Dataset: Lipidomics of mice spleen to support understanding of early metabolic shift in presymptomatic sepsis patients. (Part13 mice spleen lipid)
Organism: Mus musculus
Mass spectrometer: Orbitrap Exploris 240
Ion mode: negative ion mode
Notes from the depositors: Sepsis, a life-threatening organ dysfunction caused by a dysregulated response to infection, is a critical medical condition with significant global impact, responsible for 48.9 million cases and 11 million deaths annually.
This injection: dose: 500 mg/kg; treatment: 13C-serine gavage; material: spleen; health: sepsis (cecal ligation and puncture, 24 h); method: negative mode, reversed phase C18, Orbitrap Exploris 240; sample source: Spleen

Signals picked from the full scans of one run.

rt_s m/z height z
368 991.191 3.2e5 -
368 683.172 2.8e5 1
368 921.179 2.7e5 1
368 784.513 2.5e5 1
368 954.077 2.3e5 -
368 957.135 2.1e5 -
369 1016.085 5.0e5 -
369 953.176 4.1e5 -
369 316.076 3.9e5 -
369 804.106 2.4e5 -
369 950.114 2.1e5 -
369 203.087 9.2e5 -
369 736.492 5.5e5 1
369 980.135 5.0e5 1
369 992.048 5.0e5 -
369 1026.114 4.0e5 -
369 911.195 3.5e5 1
369 999.161 3.4e5 1
369 998.161 3.4e5 -
369 919.183 2.5e5 -
369 961.135 2.2e5 -
369 581.140 2.2e5 -
369 1028.112 2.2e5 1
370 902.215 4.4e5 -
370 203.074 4.1e5 -
370 931.134 3.4e5 -
370 990.205 2.4e5 -
370 962.134 2.2e5 -
370 655.158 2.0e5 -
370 805.104 2.0e5 -
370 956.129 1.8e5 -
370 219.307 1.4e5 -
371 945.202 7.8e5 1
371 939.160 6.8e5 -
371 940.161 6.8e5 1
371 932.134 3.5e5 1
371 803.105 3.2e5 -
371 992.190 3.0e5 -
371 1020.082 2.9e5 1
371 745.502 2.8e5 1
371 502.859 2.6e5 -
371 201.071 2.4e5 -
371 608.245 2.0e5 -
371 1002.086 1.3e5 1
371 922.106 3.7e5 1
371 921.104 3.1e5 -
371 1015.166 1.9e5 1
371 421.226 1.7e5 -
372 1017.086 4.5e5 -
372 960.137 2.6e5 -
372 225.032 2.5e5 -
372 876.576 2.4e5 -
372 1044.118 1.4e5 -
372 857.206 1.2e5 -
373 1019.085 3.3e5 -
373 989.107 2.1e5 1
373 930.131 1.6e5 -
373 994.047 7.5e5 1
373 981.076 5.0e5 1
373 980.077 4.4e5 -
373 979.076 4.3e5 -
373 993.050 4.0e5 -
373 981.134 2.8e5 -
373 965.109 2.3e5 -
373 920.184 1.5e5 -
374 823.549 6.4e5 -
374 954.076 2.2e5 1
375 788.072 1.1e5 -
376 769.148 2.0e5 -
376 778.044 1.7e5 -
377 770.149 1.7e5 -
378 755.175 5.5e5 -
378 773.068 2.7e5 -
378 766.096 1.4e5 -
378 771.187 1.1e5 -
378 831.044 4.2e5 1
378 742.155 4.0e5 1
378 806.042 2.9e5 1
378 768.188 2.2e5 1
378 774.068 2.2e5 -
378 1367.349 2.1e5 -
378 639.127 2.1e5 1
378 844.150 1.8e5 1
378 841.071 1.7e5 -
378 753.541 1.6e5 -
378 297.153 1.5e5 -
378 834.116 1.5e5 -
378 843.150 1.5e5 -
378 814.193 1.4e5 -
378 854.052 1.4e5 -
378 321.904 1.2e5 -
379 771.147 5.2e5 1
379 757.173 3.7e5 -
379 1368.353 2.9e5 1
379 870.046 2.8e5 -
379 869.049 2.6e5 -
379 849.121 2.0e5 -
379 857.056 1.8e5 1
379 842.071 1.6e5 1
379 754.179 1.3e5 -
